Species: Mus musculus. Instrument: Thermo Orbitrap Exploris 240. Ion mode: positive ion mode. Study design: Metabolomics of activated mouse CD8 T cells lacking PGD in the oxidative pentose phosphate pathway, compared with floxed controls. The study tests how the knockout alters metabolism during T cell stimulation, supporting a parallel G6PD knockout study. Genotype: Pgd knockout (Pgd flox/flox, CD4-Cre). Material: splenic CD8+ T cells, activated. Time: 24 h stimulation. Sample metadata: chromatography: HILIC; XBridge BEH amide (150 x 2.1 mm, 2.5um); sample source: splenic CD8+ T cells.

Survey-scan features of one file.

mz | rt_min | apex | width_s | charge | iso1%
167.055 | 2.40 | 1.1e6 | 7 | - | -
434.171 | 2.40 | 6.7e5 | 4 | 1 | 21
312.327 | 2.42 | 7.3e6 | 7 | 1 | 20
260.238 | 2.42 | 6.0e6 | 6 | 1 | 19
298.311 | 2.42 | 4.0e6 | 6 | 1 | 17
430.244 | 2.42 | 3.6e6 | 5 | 1 | 20
297.083 | 2.42 | 3.4e6 | 7 | - | -
223.064 | 2.42 | 2.0e6 | 8 | - | -
269.248 | 2.42 | 9.8e5 | 6 | 1 | 11
149.045 | 2.42 | 9.1e5 | 7 | - | -
355.065 | 2.44 | 6.3e6 | 6 | 1 | 19
286.202 | 2.44 | 1.4e6 | 5 | 1 | 9
269.175 | 2.44 | 1.2e6 | 6 | 1 | 8
253.180 | 2.44 | 1.0e6 | 6 | - | -
399.251 | 2.44 | 9.1e5 | 6 | 1 | 17
206.190 | 2.44 | 8.3e5 | 6 | 1 | 11
266.284 | 2.44 | 6.8e5 | 5 | - | -
284.295 | 2.45 | 4.2e6 | 6 | 1 | 16
227.201 | 2.45 | 1.5e6 | 6 | 1 | 7
270.280 | 2.45 | 1.4e6 | 6 | 1 | 11
209.154 | 2.45 | 1.0e6 | 6 | 1 | 9
151.097 | 2.47 | 4.4e6 | 4 | 1 | 4
401.342 | 2.47 | 7.7e5 | 5 | 1 | 24
338.342 | 2.49 | 2.2e6 | 8 | 1 | 20
280.250 | 2.49 | 1.9e6 | 6 | 1 | 7
232.206 | 2.49 | 1.8e6 | 6 | 1 | 10
256.264 | 2.49 | 9.9e5 | 6 | 1 | 7
391.342 | 2.49 | 7.2e5 | 5 | 1 | 18
238.090 | 2.50 | 4.3e6 | 5 | 1 | 9
377.327 | 2.50 | 1.3e6 | 5 | 1 | 17
494.406 | 2.50 | 8.0e5 | 8 | 1 | 26
234.186 | 2.52 | 1.2e6 | 5 | 1 | 10
363.311 | 2.52 | 9.6e5 | 5 | 1 | 14
356.353 | 2.52 | 8.5e5 | 6 | 1 | 18
438.380 | 2.54 | 4.1e6 | 5 | 1 | 24
452.396 | 2.54 | 2.1e6 | 6 | 1 | 24
380.338 | 2.54 | 1.5e6 | 5 | 1 | 16
394.353 | 2.54 | 1.4e6 | 6 | 1 | 19
538.432 | 2.54 | 8.8e5 | 6 | 1 | 27
408.369 | 2.54 | 7.9e5 | 6 | 1 | 20
424.364 | 2.55 | 3.8e6 | 5 | 1 | 23
496.422 | 2.55 | 3.4e6 | 5 | 1 | 29
444.333 | 2.55 | 1.1e6 | 5 | 1 | 24
582.458 | 2.55 | 9.9e5 | 5 | 1 | 32
158.154 | 2.55 | 6.9e5 | 6 | - | -
460.270 | 2.57 | 4.7e7 | 7 | 1 | 29
432.238 | 2.57 | 4.3e7 | 5 | 1 | 27
415.212 | 2.57 | 3.3e7 | 6 | 1 | 27
473.265 | 2.57 | 9.0e6 | 7 | 1 | 28
482.406 | 2.57 | 6.1e6 | 5 | 1 | 28
514.317 | 2.57 | 3.6e6 | 7 | 1 | 32
846.443 | 2.57 | 2.8e6 | 4 | 1 | 49
488.302 | 2.57 | 2.1e6 | 7 | 1 | 30
352.307 | 2.57 | 1.7e6 | 5 | 1 | 16
437.194 | 2.57 | 1.0e6 | 6 | 1 | 25
172.170 | 2.57 | 9.6e5 | 5 | - | -
504.297 | 2.57 | 7.5e5 | 6 | 1 | 33
195.123 | 2.59 | 5.4e6 | 36 | - | -
468.390 | 2.59 | 4.9e6 | 5 | 1 | 24
540.448 | 2.59 | 3.1e6 | 5 | 1 | 30
680.481 | 2.59 | 1.9e6 | 6 | 1 | 44
488.359 | 2.59 | 1.4e6 | 4 | 1 | 28
164.143 | 2.59 | 1.4e6 | 36 | - | -
526.432 | 2.60 | 5.3e6 | 5 | 1 | 29
404.208 | 2.60 | 1.8e6 | 5 | 1 | 21
387.181 | 2.60 | 1.6e6 | 5 | 1 | 21
517.331 | 2.60 | 8.5e5 | 4 | 1 | 26
512.416 | 2.62 | 3.6e6 | 5 | 1 | 28
219.138 | 2.62 | 2.2e6 | 5 | 1 | 11
584.474 | 2.62 | 1.6e6 | 6 | 1 | 32
532.385 | 2.62 | 1.2e6 | 5 | 1 | 30
217.107 | 2.62 | 8.6e5 | 5 | - | -
316.212 | 2.64 | 9.8e6 | 5 | 1 | 18
570.458 | 2.64 | 2.3e6 | 6 | 1 | 33
324.846 | 2.64 | 1.6e6 | 14 | 1 | 4
228.196 | 2.64 | 1.5e6 | 6 | 1 | 9
322.848 | 2.64 | 1.1e6 | 14 | - | -
186.149 | 2.64 | 8.1e5 | 5 | - | -
160.043 | 2.66 | 2.3e6 | 4 | - | -
172.133 | 2.66 | 1.6e6 | 5 | - | -
380.164 | 2.66 | 8.0e5 | 6 | 1 | 17
221.897 | 2.66 | 7.0e5 | 14 | - | -
219.187 | 2.67 | 1.9e7 | 5 | 1 | 13
277.240 | 2.67 | 8.1e5 | 5 | - | -
233.915 | 2.69 | 4.1e6 | 13 | 1 | 4
556.442 | 2.69 | 3.3e6 | 5 | 1 | 30
144.982 | 2.69 | 2.6e6 | 18 | - | -
614.484 | 2.69 | 2.1e6 | 5 | 1 | 35
576.411 | 2.69 | 1.3e6 | 5 | 1 | 31
628.500 | 2.69 | 1.3e6 | 5 | 1 | 35
219.899 | 2.69 | 8.1e5 | 14 | - | -
643.226 | 2.71 | 3.4e6 | 6 | 1 | 34
600.469 | 2.71 | 3.2e6 | 5 | 1 | 35
708.512 | 2.71 | 1.9e6 | 13 | 1 | 45
620.437 | 2.71 | 1.6e6 | 5 | 1 | 33
672.526 | 2.71 | 1.1e6 | 5 | 1 | 36
237.911 | 2.71 | 7.5e5 | 13 | - | -
658.510 | 2.72 | 1.2e6 | 5 | 1 | 37
243.183 | 2.72 | 1.0e6 | 5 | 2 | 26
163.133 | 2.72 | 7.5e5 | 8 | - | -
644.495 | 2.74 | 2.1e6 | 6 | 1 | 35
664.462 | 2.74 | 1.5e6 | 6 | 1 | 35
146.980 | 2.74 | 1.2e6 | 17 | - | -
669.205 | 2.74 | 1.1e6 | 5 | 1 | 36
132.102 | 2.74 | 9.0e5 | 78 | - | -
122.096 | 2.76 | 4.7e6 | 8 | 1 | 9
157.134 | 2.76 | 3.1e6 | 19 | - | -
688.521 | 2.76 | 1.4e6 | 5 | 1 | 36
331.109 | 2.76 | 1.3e6 | 8 | 1 | 15
708.490 | 2.77 | 1.1e6 | 5 | 1 | 42
309.127 | 2.79 | 9.5e7 | 10 | 1 | 17
617.247 | 2.79 | 4.5e6 | 4 | 1 | 34
680.481 | 2.79 | 2.9e6 | 10 | 1 | 48
176.074 | 2.79 | 2.6e6 | 6 | 1 | 7
354.185 | 2.79 | 1.2e6 | 5 | - | -
902.576 | 2.79 | 1.2e6 | 4 | 1 | 47
774.544 | 2.79 | 1.2e6 | 4 | 1 | 53
776.557 | 2.79 | 8.6e5 | 4 | 1 | 49
752.517 | 2.79 | 8.2e5 | 4 | 1 | 41
187.144 | 2.81 | 5.1e6 | 4 | 1 | 9
766.540 | 2.81 | 3.8e6 | 6 | 1 | 46
748.529 | 2.81 | 2.6e6 | 4 | 1 | 52
724.529 | 2.81 | 2.6e6 | 5 | 1 | 46
764.524 | 2.81 | 2.4e6 | 5 | 1 | 51
790.539 | 2.81 | 2.4e6 | 4 | 1 | 49
750.545 | 2.81 | 2.0e6 | 4 | 1 | 49
792.555 | 2.81 | 1.9e6 | 6 | 1 | 47
904.592 | 2.81 | 1.2e6 | 4 | 1 | 43
752.561 | 2.81 | 1.1e6 | 6 | 1 | 44
740.524 | 2.82 | 1.9e6 | 6 | 1 | 46
180.102 | 2.84 | 1.4e7 | 6 | 1 | 11
780.556 | 2.84 | 6.9e6 | 5 | 1 | 47
858.602 | 2.84 | 5.5e6 | 5 | 1 | 54
258.279 | 2.84 | 4.2e6 | 4 | 1 | 16
768.556 | 2.84 | 4.0e6 | 8 | 1 | 47
528.181 | 2.84 | 3.6e6 | 5 | 1 | 28
754.540 | 2.84 | 3.6e6 | 5 | 1 | 44
156.138 | 2.84 | 3.4e6 | 7 | - | -
178.086 | 2.84 | 2.4e6 | 10 | 1 | 9
856.586 | 2.84 | 2.0e6 | 5 | 1 | 57
830.571 | 2.84 | 1.8e6 | 5 | 1 | 49
794.571 | 2.84 | 1.7e6 | 7 | 1 | 46
281.096 | 2.84 | 1.4e6 | 5 | - | -
884.618 | 2.84 | 1.0e6 | 5 | 1 | 58
882.602 | 2.84 | 9.2e5 | 5 | 1 | 60
854.570 | 2.84 | 8.3e5 | 5 | 1 | 59
778.540 | 2.84 | 8.2e5 | 5 | 1 | 49
782.570 | 2.85 | 5.2e7 | 6 | 1 | 49
808.585 | 2.85 | 3.8e7 | 6 | 1 | 49
810.599 | 2.85 | 3.0e7 | 6 | 1 | 45
784.582 | 2.85 | 2.1e7 | 6 | 1 | 35
760.585 | 2.85 | 1.9e7 | 18 | 1 | 43
758.571 | 2.85 | 1.6e7 | 6 | 1 | 46
524.372 | 2.85 | 1.6e7 | 5 | 1 | 28
732.555 | 2.85 | 1.5e7 | 6 | 1 | 45
806.571 | 2.85 | 1.4e7 | 5 | 1 | 52
496.340 | 2.85 | 1.3e7 | 5 | 1 | 27
834.601 | 2.85 | 9.6e6 | 6 | 1 | 50
270.316 | 2.85 | 9.4e6 | 4 | 1 | 19
832.586 | 2.85 | 6.9e6 | 5 | 1 | 52
786.601 | 2.85 | 6.8e6 | 18 | 1 | 43
836.616 | 2.85 | 5.7e6 | 6 | 1 | 48
522.356 | 2.85 | 5.4e6 | 5 | 1 | 27
706.540 | 2.85 | 4.8e6 | 6 | 1 | 42
756.556 | 2.85 | 3.6e6 | 5 | 1 | 45
886.633 | 2.85 | 3.4e6 | 6 | 1 | 53
730.540 | 2.85 | 3.0e6 | 5 | 1 | 46
794.607 | 2.85 | 2.7e6 | 6 | 1 | 52
703.576 | 2.85 | 2.6e6 | 5 | 1 | 43
768.591 | 2.85 | 2.6e6 | 6 | 1 | 49
704.524 | 2.85 | 2.2e6 | 5 | 1 | 40
746.571 | 2.85 | 2.1e6 | 7 | 1 | 48
796.586 | 2.85 | 2.1e6 | 6 | 1 | 51
804.555 | 2.85 | 1.2e6 | 5 | 1 | 51
792.592 | 2.85 | 1.1e6 | 6 | 1 | 58
718.540 | 2.85 | 1.1e6 | 6 | 1 | 46
766.575 | 2.85 | 1.1e6 | 6 | 1 | 45
701.560 | 2.85 | 9.5e5 | 6 | 1 | 48
544.340 | 2.85 | 9.2e5 | 5 | 1 | 30
510.356 | 2.85 | 9.0e5 | 5 | 1 | 28
744.556 | 2.85 | 8.9e5 | 6 | 1 | 46
678.508 | 2.85 | 8.1e5 | 5 | 1 | 42
720.556 | 2.85 | 7.9e5 | 7 | 1 | 39
822.602 | 2.85 | 7.9e5 | 6 | 1 | 50
772.587 | 2.85 | 7.6e5 | 7 | 1 | 52
480.345 | 2.85 | 7.1e5 | 5 | 1 | 24
192.102 | 2.87 | 4.4e6 | 7 | - | -
202.078 | 2.87 | 7.5e5 | 180 | 1 | 17
239.149 | 2.89 | 5.6e6 | 76 | - | -
300.202 | 2.89 | 2.5e6 | 30 | 1 | 13
344.228 | 2.89 | 1.5e6 | 31 | 1 | 14
195.123 | 2.90 | 7.8e6 | 21 | - | -
256.175 | 2.90 | 1.4e6 | 23 | 1 | 9
157.134 | 3.01 | 5.1e6 | 5 | 1 | 8
139.123 | 3.01 | 4.1e6 | 5 | 1 | 7
460.270 | 3.01 | 1.4e6 | 7 | 1 | 25
185.165 | 3.01 | 1.0e6 | 5 | - | -
210.196 | 3.01 | 1.0e6 | 5 | 1 | 10
309.131 | 3.01 | 8.7e5 | 9 | - | -
573.238 | 3.01 | 8.6e5 | 7 | 1 | 28
